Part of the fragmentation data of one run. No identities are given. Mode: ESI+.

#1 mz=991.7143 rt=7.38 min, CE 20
496.349 ... 100.0; 497.354 ... 28.1

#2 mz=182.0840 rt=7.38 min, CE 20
182.073 ... 100.0

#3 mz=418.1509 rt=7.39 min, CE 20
182.086 ... 100.0; 155.015 ... 12.2

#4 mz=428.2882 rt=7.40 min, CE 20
313.280 ... 100.0; 393.247 ... 84.8; 155.015 ... 55.2; 314.284 ... 18.3; 394.249 ... 14.3; 98.988 ... 11.8; 71.089 ... 9.9; 173.025 ... 9.3; 95.088 ... 9.3; 239.241 ... 8.5; 85.105 ... 5.6; 311.263 ... 5.1; 83.087 ... 4.8

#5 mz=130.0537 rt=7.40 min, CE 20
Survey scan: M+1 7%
84.048 ... 100.0; 73.068 ... 9.9; 130.053 ... 9.8

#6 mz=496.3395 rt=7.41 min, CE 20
184.078 ... 100.0; 104.110 ... 76.0; 478.337 ... 5.9; 185.081 ... 5.4; 86.099 ... 4.2; 105.114 ... 4.0

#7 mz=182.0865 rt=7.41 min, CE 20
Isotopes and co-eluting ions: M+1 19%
108.047 ... 100.0

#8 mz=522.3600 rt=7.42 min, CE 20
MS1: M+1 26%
184.078 ... 100.0; 104.111 ... 86.9; 522.364 ... 55.7; 520.347 ... 7.2; 506.368 ... 6.6; 185.082 ... 4.9; 105.114 ... 4.6; 86.099 ... 4.0

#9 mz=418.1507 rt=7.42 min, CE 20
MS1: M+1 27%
182.086 ... 100.0; 183.089 ... 10.8; 155.015 ... 10.1; 358.120 ... 5.6

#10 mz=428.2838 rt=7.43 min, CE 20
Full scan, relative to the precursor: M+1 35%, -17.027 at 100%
313.280 ... 100.0; 393.248 ... 85.8; 155.015 ... 42.2; 394.250 ... 18.9; 314.283 ... 17.3; 311.264 ... 10.3; 98.988 ... 10.2; 239.241 ... 9.2; 173.026 ... 7.1; 71.088 ... 6.9; 85.104 ... 6.7; 109.104 ... 6.7; 95.088 ... 6.4; 391.230 ... 6.0; 83.089 ... 4.2

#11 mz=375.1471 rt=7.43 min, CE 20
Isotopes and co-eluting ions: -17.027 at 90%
182.086 ... 100.0; 183.089 ... 9.5; 108.048 ... 6.1

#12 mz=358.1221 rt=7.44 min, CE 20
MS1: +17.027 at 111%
181.076 ... 100.0; 182.086 ... 89.5

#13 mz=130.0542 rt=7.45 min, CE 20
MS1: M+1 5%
84.047 ... 100.0; 130.054 ... 9.0; 73.067 ... 5.5; 85.050 ... 4.8

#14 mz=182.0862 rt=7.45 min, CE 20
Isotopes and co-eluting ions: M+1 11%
108.048 ... 100.0; 182.086 ... 20.3

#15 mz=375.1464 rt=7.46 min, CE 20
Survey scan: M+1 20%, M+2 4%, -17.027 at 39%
182.086 ... 100.0; 183.089 ... 10.2; 108.048 ... 7.9

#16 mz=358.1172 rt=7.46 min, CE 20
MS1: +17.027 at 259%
182.085 ... 100.0

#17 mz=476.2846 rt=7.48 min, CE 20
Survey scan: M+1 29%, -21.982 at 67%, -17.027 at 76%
287.243 ... 100.0; 361.280 ... 82.4; 98.988 ... 56.1; 173.026 ... 49.8; 269.233 ... 38.2; 459.258 ... 34.0; 363.295 ... 27.3; 441.249 ... 26.5; 203.183 ... 25.5; 155.015 ... 24.1; 121.105 ... 23.2; 362.281 ... 21.4; 288.246 ... 20.4; 119.090 ... 15.8; 105.073 ... 14.1; 189.170 ... 14.1

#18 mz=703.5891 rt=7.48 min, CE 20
184.078 ... 100.0; 703.586 ... 38.2; 701.574 ... 12.5; 185.081 ... 4.2

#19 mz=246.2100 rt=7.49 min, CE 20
188.075 ... 100.0; 146.064 ... 87.2; 144.085 ... 24.5; 118.069 ... 23.9; 246.212 ... 10.9; 189.079 ... 9.9; 147.068 ... 8.1; 170.065 ... 6.6

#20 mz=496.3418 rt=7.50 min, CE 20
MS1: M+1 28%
184.078 ... 100.0; 496.348 ... 99.4; 104.110 ... 72.5; 478.337 ... 6.1; 185.082 ... 5.1

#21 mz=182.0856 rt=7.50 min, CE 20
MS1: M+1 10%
108.048 ... 100.0; 182.087 ... 17.2; 80.052 ... 9.7; 109.051 ... 8.4; 140.077 ... 6.9

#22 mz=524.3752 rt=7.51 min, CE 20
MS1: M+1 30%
524.379 ... 100.0; 184.078 ... 82.8; 104.110 ... 69.8; 522.363 ... 36.0; 506.369 ... 5.3; 185.081 ... 5.0; 105.114 ... 4.0; 86.100 ... 3.3

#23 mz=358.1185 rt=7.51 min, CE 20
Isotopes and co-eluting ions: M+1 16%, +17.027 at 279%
182.085 ... 100.0; 108.048 ... 22.0

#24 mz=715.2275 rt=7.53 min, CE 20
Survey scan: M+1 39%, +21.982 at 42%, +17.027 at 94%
182.086 ... 100.0; 358.116 ... 12.5

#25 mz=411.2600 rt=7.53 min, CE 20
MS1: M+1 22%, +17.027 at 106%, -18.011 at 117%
155.015 ... 100.0; 313.279 ... 97.9; 393.250 ... 57.4

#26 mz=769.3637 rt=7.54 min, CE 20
182.086 ... 100.0; 393.246 ... 25.6; 358.121 ... 13.8; 183.088 ... 12.8

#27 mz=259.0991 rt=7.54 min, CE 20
130.054 ... 100.0; 84.048 ... 35.2; 131.058 ... 7.7

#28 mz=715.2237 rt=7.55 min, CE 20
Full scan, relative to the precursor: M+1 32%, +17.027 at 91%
182.086 ... 100.0; 358.118 ... 16.2; 183.090 ... 6.2; 539.193 ... 6.2

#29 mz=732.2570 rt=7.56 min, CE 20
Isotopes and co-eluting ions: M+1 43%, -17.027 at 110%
182.085 ... 100.0; 375.147 ... 66.8; 358.117 ... 14.4; 183.089 ... 12.8; 376.150 ... 11.9; 184.079 ... 7.0; 380.104 ... 5.5; 359.126 ... 4.1

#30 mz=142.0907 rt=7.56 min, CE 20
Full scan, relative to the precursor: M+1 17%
142.091 ... 100.0

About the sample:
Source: Homo sapiens
Mass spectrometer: Bruker Impact II QqTOF
Run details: material: serum; clinical group: compensated NAFLD-related cirrhosis; method: HILIC; SeQuant ZIC-pHILIC Column; Bruker Impact II QqTOF; chromatography: HILIC; SeQuant ZIC-pHILIC Column
Project: Cirrhosis-related metabolomics study
Accession: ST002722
